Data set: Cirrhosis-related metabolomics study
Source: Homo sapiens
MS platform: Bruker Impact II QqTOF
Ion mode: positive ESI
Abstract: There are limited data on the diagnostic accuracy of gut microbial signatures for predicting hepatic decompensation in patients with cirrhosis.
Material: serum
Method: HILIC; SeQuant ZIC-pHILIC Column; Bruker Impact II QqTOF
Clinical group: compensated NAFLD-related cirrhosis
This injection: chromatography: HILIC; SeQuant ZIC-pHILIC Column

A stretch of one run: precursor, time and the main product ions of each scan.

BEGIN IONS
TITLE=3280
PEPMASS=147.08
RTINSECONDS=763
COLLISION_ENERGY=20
84.05 100
130.05 30
END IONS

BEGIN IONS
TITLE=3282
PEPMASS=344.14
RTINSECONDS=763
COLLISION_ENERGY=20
326.13 100
END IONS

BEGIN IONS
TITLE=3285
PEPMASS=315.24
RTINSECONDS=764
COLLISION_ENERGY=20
315.24 100
193.13 37
135.12 18
313.22 13
END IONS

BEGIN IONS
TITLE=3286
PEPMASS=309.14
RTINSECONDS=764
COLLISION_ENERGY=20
295.18 100
296.18 22
273.12 16
130.06 10
225.09 7
208.07 7
291.13 7
END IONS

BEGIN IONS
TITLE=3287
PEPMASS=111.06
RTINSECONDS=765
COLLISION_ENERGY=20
82.06 100
83.06 73
111.06 69
END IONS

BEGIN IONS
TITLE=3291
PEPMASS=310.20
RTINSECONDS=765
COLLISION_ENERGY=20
295.18 100
296.18 16
273.11 7
130.05 7
223.12 6
291.13 5
END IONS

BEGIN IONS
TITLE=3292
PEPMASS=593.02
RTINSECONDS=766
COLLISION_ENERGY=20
248.03 100
133.03 47
363.02 47
END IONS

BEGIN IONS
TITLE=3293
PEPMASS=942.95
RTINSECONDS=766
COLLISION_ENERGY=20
597.97 100
712.97 100
156.08 64
END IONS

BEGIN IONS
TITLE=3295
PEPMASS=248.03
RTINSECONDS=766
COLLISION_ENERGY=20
246.21 100
133.03 68
116.01 53
88.08 24
228.20 24
106.09 20
END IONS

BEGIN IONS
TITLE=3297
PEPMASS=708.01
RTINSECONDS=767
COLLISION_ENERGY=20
478.02 100
248.03 73
363.02 72
133.03 38
END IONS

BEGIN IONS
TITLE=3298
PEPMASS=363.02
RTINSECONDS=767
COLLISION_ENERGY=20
133.03 100
END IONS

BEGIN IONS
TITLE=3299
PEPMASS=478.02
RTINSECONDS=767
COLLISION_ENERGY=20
133.03 100
248.03 72
END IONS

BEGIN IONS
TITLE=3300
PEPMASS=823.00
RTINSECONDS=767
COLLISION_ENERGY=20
593.02 100
478.02 66
END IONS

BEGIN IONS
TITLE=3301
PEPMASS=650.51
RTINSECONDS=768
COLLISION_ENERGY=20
248.03 100
133.03 93
END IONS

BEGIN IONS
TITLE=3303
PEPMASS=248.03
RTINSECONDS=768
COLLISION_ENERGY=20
133.03 100
246.21 53
116.01 42
88.08 14
END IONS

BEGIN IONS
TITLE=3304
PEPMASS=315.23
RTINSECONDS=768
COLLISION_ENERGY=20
315.24 100
193.13 33
313.22 29
135.12 18
299.20 17
93.07 16
259.18 16
233.16 14
231.15 14
235.18 12
END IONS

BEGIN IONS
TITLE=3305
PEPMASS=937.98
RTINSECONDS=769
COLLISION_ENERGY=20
593.02 100
708.01 86
478.02 36
END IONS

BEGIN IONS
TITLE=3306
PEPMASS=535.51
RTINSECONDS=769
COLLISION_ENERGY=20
248.03 100
END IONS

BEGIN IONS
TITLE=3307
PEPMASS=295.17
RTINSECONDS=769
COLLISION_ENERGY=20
295.18 100
END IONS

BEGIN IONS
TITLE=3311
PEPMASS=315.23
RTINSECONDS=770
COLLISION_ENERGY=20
315.24 100
193.13 34
313.22 25
93.07 21
259.18 16
135.12 16
299.21 15
69.07 12
81.07 12
231.14 12
END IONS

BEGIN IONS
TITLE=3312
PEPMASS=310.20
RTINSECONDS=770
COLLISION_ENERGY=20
295.18 100
296.18 21
273.11 7
130.06 7
223.12 5
END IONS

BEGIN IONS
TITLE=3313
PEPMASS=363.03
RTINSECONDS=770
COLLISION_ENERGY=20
133.03 100
END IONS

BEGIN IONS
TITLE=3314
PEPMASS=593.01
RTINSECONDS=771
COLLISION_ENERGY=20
248.03 100
363.02 50
133.03 46
END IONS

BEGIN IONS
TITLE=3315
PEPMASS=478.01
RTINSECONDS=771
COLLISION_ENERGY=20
133.03 100
END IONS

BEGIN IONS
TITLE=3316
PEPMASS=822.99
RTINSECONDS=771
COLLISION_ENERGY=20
593.01 100
END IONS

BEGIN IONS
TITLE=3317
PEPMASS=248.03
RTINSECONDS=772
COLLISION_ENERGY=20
246.21 100
133.03 60
116.01 55
END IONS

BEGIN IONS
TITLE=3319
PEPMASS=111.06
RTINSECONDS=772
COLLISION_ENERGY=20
82.06 100
111.06 71
END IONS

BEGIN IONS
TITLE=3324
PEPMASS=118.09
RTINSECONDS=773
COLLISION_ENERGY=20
118.09 100
END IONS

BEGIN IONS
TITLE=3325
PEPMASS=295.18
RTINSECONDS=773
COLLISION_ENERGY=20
295.18 100
END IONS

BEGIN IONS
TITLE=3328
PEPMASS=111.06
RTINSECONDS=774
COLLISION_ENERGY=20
83.06 100
82.06 87
END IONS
